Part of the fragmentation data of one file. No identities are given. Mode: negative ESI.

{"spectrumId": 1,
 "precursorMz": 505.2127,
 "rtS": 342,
 "mz_values": [505.2138],
 "intensity_values": [100.0]}

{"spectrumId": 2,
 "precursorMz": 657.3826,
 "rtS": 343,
 "mz_values": [61.9880],
 "intensity_values": [100.0]}

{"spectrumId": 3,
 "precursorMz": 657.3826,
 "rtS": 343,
 "mz_values": [61.9880],
 "intensity_values": [100.0]}

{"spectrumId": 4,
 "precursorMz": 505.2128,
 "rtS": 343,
 "mz_values": [435.1719,505.2165],
 "intensity_values": [100.0,87.5]}

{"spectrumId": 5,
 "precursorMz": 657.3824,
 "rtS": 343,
 "mz_values": [61.9881,657.3834],
 "intensity_values": [100.0,23.7]}

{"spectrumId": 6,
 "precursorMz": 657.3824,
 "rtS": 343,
 "mz_values": [61.9880,594.3878,657.3829],
 "intensity_values": [100.0,5.2,35.0]}

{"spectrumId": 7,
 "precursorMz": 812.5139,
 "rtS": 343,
 "mz_values": [270.2189,297.2187,309.2297,327.2400,396.2618,694.4874,720.4955,764.4933,782.5044,812.5151],
 "intensity_values": [7.1,5.8,9.2,15.4,12.2,15.2,5.7,7.7,12.7,100.0]}

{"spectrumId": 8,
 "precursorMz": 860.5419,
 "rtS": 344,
 "mz_values": [860.5416],
 "intensity_values": [100.0]}

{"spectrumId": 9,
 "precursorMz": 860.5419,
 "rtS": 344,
 "mz_values": [96.9602,265.1480],
 "intensity_values": [100.0,90.2]}

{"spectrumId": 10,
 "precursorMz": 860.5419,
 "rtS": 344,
 "mz_values": [96.9601,265.1481],
 "intensity_values": [93.0,100.0]}

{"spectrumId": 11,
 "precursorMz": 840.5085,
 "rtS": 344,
 "mz_values": [252.2086,424.2571,722.4828,840.5104],
 "intensity_values": [42.5,50.3,100.0,70.1]}

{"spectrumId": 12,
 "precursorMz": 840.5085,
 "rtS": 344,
 "mz_values": [722.4831,840.5085],
 "intensity_values": [100.0,91.7]}

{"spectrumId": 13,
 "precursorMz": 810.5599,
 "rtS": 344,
 "mz_values": [810.5601],
 "intensity_values": [100.0]}

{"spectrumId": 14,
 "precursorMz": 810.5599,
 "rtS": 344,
 "mz_values": [215.1653,327.2036,341.2192,469.3393,594.3875,810.5672],
 "intensity_values": [13.9,8.6,6.4,5.9,100.0,22.5]}

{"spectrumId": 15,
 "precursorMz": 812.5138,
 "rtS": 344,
 "mz_values": [594.3873,595.3902,630.3641,631.3671,632.3618,640.3926,641.3955,642.3982,657.3828,812.5140],
 "intensity_values": [90.4,31.4,64.7,22.3,22.5,100.0,37.0,8.1,15.8,56.9]}

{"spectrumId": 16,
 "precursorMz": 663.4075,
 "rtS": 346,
 "mz_values": [663.4078],
 "intensity_values": [100.0]}

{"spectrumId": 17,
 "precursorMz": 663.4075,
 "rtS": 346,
 "mz_values": [110.0249,395.3279,421.3436],
 "intensity_values": [56.2,33.2,100.0]}

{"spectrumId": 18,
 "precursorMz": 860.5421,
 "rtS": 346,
 "mz_values": [96.9602,265.1480],
 "intensity_values": [97.3,100.0]}

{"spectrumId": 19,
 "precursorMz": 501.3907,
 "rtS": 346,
 "mz_values": [159.1140,201.1246,396.3120,441.3698,501.3923],
 "intensity_values": [46.9,17.3,10.7,100.0,60.9]}

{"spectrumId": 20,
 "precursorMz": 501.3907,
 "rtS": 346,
 "mz_values": [159.1139,201.1245,441.3696,501.3921],
 "intensity_values": [49.3,14.2,100.0,63.7]}

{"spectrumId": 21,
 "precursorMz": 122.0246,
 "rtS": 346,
 "mz_values": [122.0248],
 "intensity_values": [100.0]}

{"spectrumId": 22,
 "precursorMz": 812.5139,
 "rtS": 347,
 "mz_values": [315.2538,316.2572,812.5141],
 "intensity_values": [3.5,0.6,100.0]}

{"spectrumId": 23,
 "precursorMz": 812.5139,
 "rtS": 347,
 "mz_values": [270.2185,297.2181,309.2297,327.2402,396.2617,694.4874,764.4944,782.5036,812.5152],
 "intensity_values": [7.4,5.6,7.7,16.3,11.1,13.1,5.7,11.7,100.0]}

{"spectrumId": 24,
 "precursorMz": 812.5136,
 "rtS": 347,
 "mz_values": [270.2191,309.2299,327.2403,396.2614,694.4872,738.5143,764.4949,768.5229,782.5027,812.5161],
 "intensity_values": [5.8,6.8,13.8,10.2,15.4,7.0,5.5,7.1,12.0,100.0]}

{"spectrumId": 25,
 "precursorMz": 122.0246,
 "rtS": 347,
 "mz_values": [122.0246],
 "intensity_values": [100.0]}

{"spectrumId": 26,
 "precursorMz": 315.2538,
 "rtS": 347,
 "mz_values": [315.2547],
 "intensity_values": [100.0]}

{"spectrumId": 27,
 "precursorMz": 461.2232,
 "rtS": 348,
 "mz_values": [305.1083,349.0981,392.1531,461.2231],
 "intensity_values": [27.9,19.1,50.4,100.0]}

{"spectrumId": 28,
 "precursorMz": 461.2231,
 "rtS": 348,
 "mz_values": [112.9855,122.0246,174.9559,265.1477,266.1512,280.0977,315.2537,399.2861,450.2622,461.2232],
 "intensity_values": [8.1,6.4,5.1,100.0,11.8,6.6,7.1,4.9,5.4,6.8]}

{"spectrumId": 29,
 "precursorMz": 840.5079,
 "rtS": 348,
 "mz_values": [113.0356,270.2188,296.1978,424.2567,722.4828,822.4969,840.5090],
 "intensity_values": [5.3,6.7,14.9,10.3,16.6,6.2,100.0]}

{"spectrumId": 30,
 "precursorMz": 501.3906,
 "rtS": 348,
 "mz_values": [501.3905],
 "intensity_values": [100.0]}

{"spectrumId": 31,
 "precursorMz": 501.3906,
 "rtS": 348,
 "mz_values": [159.1138,201.1245,396.3114,441.3695,501.3915],
 "intensity_values": [53.7,14.7,9.4,100.0,56.4]}

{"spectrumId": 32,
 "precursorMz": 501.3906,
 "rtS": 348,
 "mz_values": [159.1139,201.1245,441.3697,501.3914],
 "intensity_values": [51.7,15.1,100.0,61.6]}

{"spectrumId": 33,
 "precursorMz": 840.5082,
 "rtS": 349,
 "mz_values": [840.5082],
 "intensity_values": [100.0]}

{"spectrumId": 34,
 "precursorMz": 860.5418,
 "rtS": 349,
 "mz_values": [96.9602,265.1479,860.5422],
 "intensity_values": [12.0,100.0,7.7]}

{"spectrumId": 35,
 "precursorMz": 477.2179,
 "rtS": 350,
 "mz_values": [477.2178],
 "intensity_values": [100.0]}

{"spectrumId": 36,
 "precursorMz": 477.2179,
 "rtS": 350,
 "mz_values": [477.2185],
 "intensity_values": [100.0]}

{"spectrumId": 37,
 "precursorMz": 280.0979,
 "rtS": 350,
 "mz_values": [280.0979],
 "intensity_values": [100.0]}

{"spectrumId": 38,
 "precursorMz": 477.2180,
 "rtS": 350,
 "mz_values": [116.0506,477.2188],
 "intensity_values": [10.5,100.0]}

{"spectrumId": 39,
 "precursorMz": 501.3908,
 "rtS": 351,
 "mz_values": [159.1140,201.1244,441.3697],
 "intensity_values": [100.0,12.2,96.8]}

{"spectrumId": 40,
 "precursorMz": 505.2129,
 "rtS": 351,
 "mz_values": [477.2181,505.2141],
 "intensity_values": [7.6,100.0]}

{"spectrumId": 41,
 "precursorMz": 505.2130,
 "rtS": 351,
 "mz_values": [505.2130],
 "intensity_values": [100.0]}

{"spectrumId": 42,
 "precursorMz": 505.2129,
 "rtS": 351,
 "mz_values": [477.2183,505.2135],
 "intensity_values": [7.5,100.0]}

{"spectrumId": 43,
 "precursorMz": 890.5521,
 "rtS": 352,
 "mz_values": [890.5521],
 "intensity_values": [100.0]}

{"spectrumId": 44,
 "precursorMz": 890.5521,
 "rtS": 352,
 "mz_values": [96.9600,265.1477,890.5534],
 "intensity_values": [11.5,100.0,11.5]}

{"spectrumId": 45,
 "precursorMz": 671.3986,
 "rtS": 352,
 "mz_values": [61.9880,671.3929],
 "intensity_values": [100.0,30.3]}

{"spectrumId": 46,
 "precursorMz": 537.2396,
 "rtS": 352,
 "mz_values": [537.2397],
 "intensity_values": [100.0]}

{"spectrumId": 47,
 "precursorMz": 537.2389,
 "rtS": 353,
 "mz_values": [477.2185,537.2416],
 "intensity_values": [26.5,100.0]}

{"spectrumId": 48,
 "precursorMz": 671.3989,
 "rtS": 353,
 "mz_values": [61.9881],
 "intensity_values": [100.0]}

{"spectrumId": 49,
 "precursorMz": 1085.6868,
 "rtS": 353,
 "mz_values": [279.2330,476.2784,1085.6847],
 "intensity_values": [54.3,100.0,10.2]}

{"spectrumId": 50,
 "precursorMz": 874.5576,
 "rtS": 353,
 "mz_values": [874.5576],
 "intensity_values": [100.0]}

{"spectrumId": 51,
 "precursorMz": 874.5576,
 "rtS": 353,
 "mz_values": [96.9601,265.1478,874.5585],
 "intensity_values": [12.2,100.0,9.6]}

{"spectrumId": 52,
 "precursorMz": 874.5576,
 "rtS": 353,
 "mz_values": [96.9602,265.1479,874.5585],
 "intensity_values": [11.7,100.0,7.7]}

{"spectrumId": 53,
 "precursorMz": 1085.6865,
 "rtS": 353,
 "mz_values": [279.2328,476.2783,1085.6893],
 "intensity_values": [85.8,100.0,14.4]}

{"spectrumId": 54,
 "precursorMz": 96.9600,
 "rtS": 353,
 "mz_values": [89.0242,96.9599],
 "intensity_values": [39.5,100.0]}

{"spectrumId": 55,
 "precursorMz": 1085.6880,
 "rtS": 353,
 "mz_values": [279.2334,476.2791],
 "intensity_values": [56.4,100.0]}

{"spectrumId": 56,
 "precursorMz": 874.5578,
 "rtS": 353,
 "mz_values": [96.9602,265.1479],
 "intensity_values": [100.0,92.0]}

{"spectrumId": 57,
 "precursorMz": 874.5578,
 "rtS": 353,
 "mz_values": [96.9602,265.1481],
 "intensity_values": [100.0,90.9]}

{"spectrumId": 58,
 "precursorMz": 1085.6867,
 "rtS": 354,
 "mz_values": [279.2328,476.2783],
 "intensity_values": [100.0,74.0]}

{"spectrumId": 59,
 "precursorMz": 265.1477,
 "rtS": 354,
 "mz_values": [96.9603,265.1482],
 "intensity_values": [100.0,60.1]}

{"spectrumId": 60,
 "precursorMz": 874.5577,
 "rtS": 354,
 "mz_values": [96.9601,265.1478,874.5583],
 "intensity_values": [10.8,100.0,11.2]}

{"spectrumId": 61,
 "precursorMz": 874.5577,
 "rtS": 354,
 "mz_values": [96.9601,265.1479,874.5583],
 "intensity_values": [12.6,100.0,7.1]}

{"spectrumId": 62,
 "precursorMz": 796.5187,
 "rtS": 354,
 "mz_values": [476.2778,477.2812,478.2836,796.5188],
 "intensity_values": [100.0,26.5,4.2,24.9]}

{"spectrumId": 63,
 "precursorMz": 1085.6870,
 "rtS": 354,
 "mz_values": [315.2538,316.2572,1085.6870],
 "intensity_values": [100.0,17.7,51.2]}

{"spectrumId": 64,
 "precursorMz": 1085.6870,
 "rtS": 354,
 "mz_values": [78.9590,279.2329,476.2784],
 "intensity_values": [11.5,100.0,86.0]}

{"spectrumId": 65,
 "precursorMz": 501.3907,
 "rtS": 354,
 "mz_values": [159.1138,441.3698],
 "intensity_values": [100.0,86.7]}

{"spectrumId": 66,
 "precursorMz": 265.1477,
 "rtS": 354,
 "mz_values": [96.9600,265.1478],
 "intensity_values": [27.5,100.0]}

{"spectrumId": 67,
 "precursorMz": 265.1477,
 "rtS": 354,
 "mz_values": [96.9601,265.1477],
 "intensity_values": [24.3,100.0]}

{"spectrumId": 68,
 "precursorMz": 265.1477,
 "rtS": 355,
 "mz_values": [96.9602,265.1480],
 "intensity_values": [29.3,100.0]}

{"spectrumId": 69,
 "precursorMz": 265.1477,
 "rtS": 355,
 "mz_values": [96.9601,265.1481],
 "intensity_values": [24.7,100.0]}

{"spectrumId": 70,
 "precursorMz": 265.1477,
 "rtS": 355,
 "mz_values": [265.1477],
 "intensity_values": [100.0]}

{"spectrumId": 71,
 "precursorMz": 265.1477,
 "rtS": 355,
 "mz_values": [96.9600,265.1477],
 "intensity_values": [25.4,100.0]}

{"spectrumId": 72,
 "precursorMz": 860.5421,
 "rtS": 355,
 "mz_values": [538.3148,539.3181,594.3871,595.3900,630.3636,631.3668,632.3610,640.3926,641.3962,860.5422],
 "intensity_values": [43.4,10.8,60.7,20.7,44.5,15.8,13.4,100.0,35.2,64.2]}

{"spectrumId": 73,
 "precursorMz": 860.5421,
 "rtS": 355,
 "mz_values": [96.9601,265.1480,860.5440],
 "intensity_values": [11.8,100.0,8.6]}

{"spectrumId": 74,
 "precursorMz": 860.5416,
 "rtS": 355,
 "mz_values": [96.9601,265.1479,860.5425],
 "intensity_values": [11.9,100.0,11.2]}

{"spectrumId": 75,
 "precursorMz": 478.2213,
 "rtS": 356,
 "mz_values": [116.0505,253.2172,279.2322,280.2361,281.2394,478.2218],
 "intensity_values": [1.5,11.2,1.4,1.7,2.9,100.0]}

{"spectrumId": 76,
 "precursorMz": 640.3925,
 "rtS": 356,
 "mz_values": [594.3875],
 "intensity_values": [100.0]}

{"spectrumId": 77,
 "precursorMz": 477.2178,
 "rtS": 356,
 "mz_values": [434.1619,477.2186],
 "intensity_values": [2.5,100.0]}

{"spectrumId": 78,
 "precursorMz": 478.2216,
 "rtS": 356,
 "mz_values": [112.9856,174.9560,265.1479,266.1513,267.1436,280.0978,315.2539,476.2783,478.2217],
 "intensity_values": [5.5,4.4,100.0,12.8,4.3,4.2,5.2,7.8,12.9]}

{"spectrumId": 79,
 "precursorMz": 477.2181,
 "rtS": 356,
 "mz_values": [228.1030,280.0977,281.1011,477.2184],
 "intensity_values": [5.0,11.2,2.3,100.0]}

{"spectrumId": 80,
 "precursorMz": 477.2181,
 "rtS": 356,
 "mz_values": [434.1622,477.2182],
 "intensity_values": [2.4,100.0]}

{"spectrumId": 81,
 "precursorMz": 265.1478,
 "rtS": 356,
 "mz_values": [96.9601,265.1482],
 "intensity_values": [100.0,64.2]}

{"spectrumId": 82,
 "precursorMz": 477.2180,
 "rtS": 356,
 "mz_values": [116.0506,477.2184],
 "intensity_values": [10.9,100.0]}

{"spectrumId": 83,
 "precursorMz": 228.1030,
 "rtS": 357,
 "mz_values": [228.1030],
 "intensity_values": [100.0]}

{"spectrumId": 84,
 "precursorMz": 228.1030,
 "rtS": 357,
 "mz_values": [186.0926,228.1034],
 "intensity_values": [9.6,100.0]}

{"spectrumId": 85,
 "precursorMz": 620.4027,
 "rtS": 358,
 "mz_values": [620.4028],
 "intensity_values": [100.0]}

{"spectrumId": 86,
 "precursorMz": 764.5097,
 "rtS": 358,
 "mz_values": [764.5097],
 "intensity_values": [100.0]}

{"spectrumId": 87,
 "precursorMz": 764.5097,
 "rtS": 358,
 "mz_values": [96.9601,265.1481,764.5133],
 "intensity_values": [9.2,100.0,9.6]}

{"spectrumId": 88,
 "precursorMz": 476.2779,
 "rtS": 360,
 "mz_values": [476.2780],
 "intensity_values": [100.0]}

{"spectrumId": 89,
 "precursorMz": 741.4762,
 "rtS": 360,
 "mz_values": [741.4763],
 "intensity_values": [100.0]}

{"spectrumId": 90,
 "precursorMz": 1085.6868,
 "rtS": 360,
 "mz_values": [279.2329,476.2785,1085.6903],
 "intensity_values": [37.1,100.0,14.1]}

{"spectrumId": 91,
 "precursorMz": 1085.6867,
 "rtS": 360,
 "mz_values": [445.1555,446.1587,447.1613,1085.6870],
 "intensity_values": [100.0,32.0,5.9,79.1]}

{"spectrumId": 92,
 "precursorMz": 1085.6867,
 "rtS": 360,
 "mz_values": [279.2329,476.2782],
 "intensity_values": [37.5,100.0]}

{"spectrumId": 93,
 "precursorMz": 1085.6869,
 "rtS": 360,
 "mz_values": [279.2331,476.2780],
 "intensity_values": [59.9,100.0]}

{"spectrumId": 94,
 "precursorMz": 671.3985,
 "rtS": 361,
 "mz_values": [670.3969,671.3986],
 "intensity_values": [5.3,100.0]}

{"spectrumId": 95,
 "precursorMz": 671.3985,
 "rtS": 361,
 "mz_values": [61.9880,255.2329,608.4030,671.3926],
 "intensity_values": [100.0,4.2,5.3,38.3]}

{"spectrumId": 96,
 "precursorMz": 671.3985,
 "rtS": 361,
 "mz_values": [61.9880,152.9957,255.2333,391.2256,608.4039],
 "intensity_values": [100.0,4.3,9.4,4.8,4.9]}

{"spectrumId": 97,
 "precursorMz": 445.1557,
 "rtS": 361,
 "mz_values": [445.1558],
 "intensity_values": [100.0]}

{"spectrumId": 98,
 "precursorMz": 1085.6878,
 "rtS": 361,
 "mz_values": [279.2331,476.2786],
 "intensity_values": [58.8,100.0]}

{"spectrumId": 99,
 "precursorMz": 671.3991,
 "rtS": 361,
 "mz_values": [61.9881],
 "intensity_values": [100.0]}

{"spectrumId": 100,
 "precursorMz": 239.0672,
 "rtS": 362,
 "mz_values": [207.0407,239.0672],
 "intensity_values": [2.5,100.0]}

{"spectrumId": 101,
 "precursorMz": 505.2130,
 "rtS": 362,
 "mz_values": [493.2129,505.2130],
 "intensity_values": [2.9,100.0]}

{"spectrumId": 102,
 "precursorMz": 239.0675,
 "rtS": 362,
 "mz_values": [207.0411,239.0674],
 "intensity_values": [2.3,100.0]}

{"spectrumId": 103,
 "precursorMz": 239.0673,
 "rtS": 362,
 "mz_values": [207.0414,239.0676],
 "intensity_values": [2.9,100.0]}

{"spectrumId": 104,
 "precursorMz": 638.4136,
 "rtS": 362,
 "mz_values": [638.4136],
 "intensity_values": [100.0]}

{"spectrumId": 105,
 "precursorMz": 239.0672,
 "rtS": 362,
 "mz_values": [239.0672],
 "intensity_values": [100.0]}

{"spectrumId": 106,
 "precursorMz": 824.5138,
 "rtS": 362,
 "mz_values": [96.0092,98.0248,127.0513,157.1347,252.2085,270.2186,438.2718,736.4984,806.5042,824.5146],
 "intensity_values": [15.2,13.8,23.1,13.9,18.2,14.6,18.5,19.9,18.8,100.0]}

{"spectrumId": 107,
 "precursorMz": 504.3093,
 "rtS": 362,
 "mz_values": [504.3093],
 "intensity_values": [100.0]}

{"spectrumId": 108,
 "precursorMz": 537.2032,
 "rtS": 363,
 "mz_values": [537.2015],
 "intensity_values": [100.0]}

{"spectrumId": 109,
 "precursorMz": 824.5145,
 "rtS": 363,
 "mz_values": [96.0091,98.0248,127.0515,157.1349,252.2086,270.2192,438.2725,736.4990,806.5047,824.5157],
 "intensity_values": [14.1,13.0,23.8,12.7,19.6,16.4,16.3,19.0,17.9,100.0]}

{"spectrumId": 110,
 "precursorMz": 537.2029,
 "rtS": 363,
 "mz_values": [504.3093,505.3130,537.2029],
 "intensity_values": [54.9,18.0,100.0]}

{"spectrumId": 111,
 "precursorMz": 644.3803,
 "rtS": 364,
 "mz_values": [608.4036,644.3814],
 "intensity_values": [78.2,100.0]}

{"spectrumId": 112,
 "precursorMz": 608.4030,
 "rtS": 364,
 "mz_values": [380.2806,608.4031],
 "intensity_values": [2.1,100.0]}

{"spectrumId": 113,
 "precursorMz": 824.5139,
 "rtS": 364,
 "mz_values": [824.5141],
 "intensity_values": [100.0]}

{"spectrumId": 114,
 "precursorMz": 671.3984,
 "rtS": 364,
 "mz_values": [61.9880,152.9960,255.2332,391.2254,635.4208],
 "intensity_values": [100.0,5.0,12.0,5.9,4.0]}

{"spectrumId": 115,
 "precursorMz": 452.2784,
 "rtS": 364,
 "mz_values": [255.2334,452.2788],
 "intensity_values": [100.0,54.9]}

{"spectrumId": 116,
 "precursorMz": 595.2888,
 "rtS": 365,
 "mz_values": [595.2887],
 "intensity_values": [100.0]}

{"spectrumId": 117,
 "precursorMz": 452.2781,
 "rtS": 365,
 "mz_values": [452.2781],
 "intensity_values": [100.0]}

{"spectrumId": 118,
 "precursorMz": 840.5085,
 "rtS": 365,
 "mz_values": [840.5085],
 "intensity_values": [100.0]}
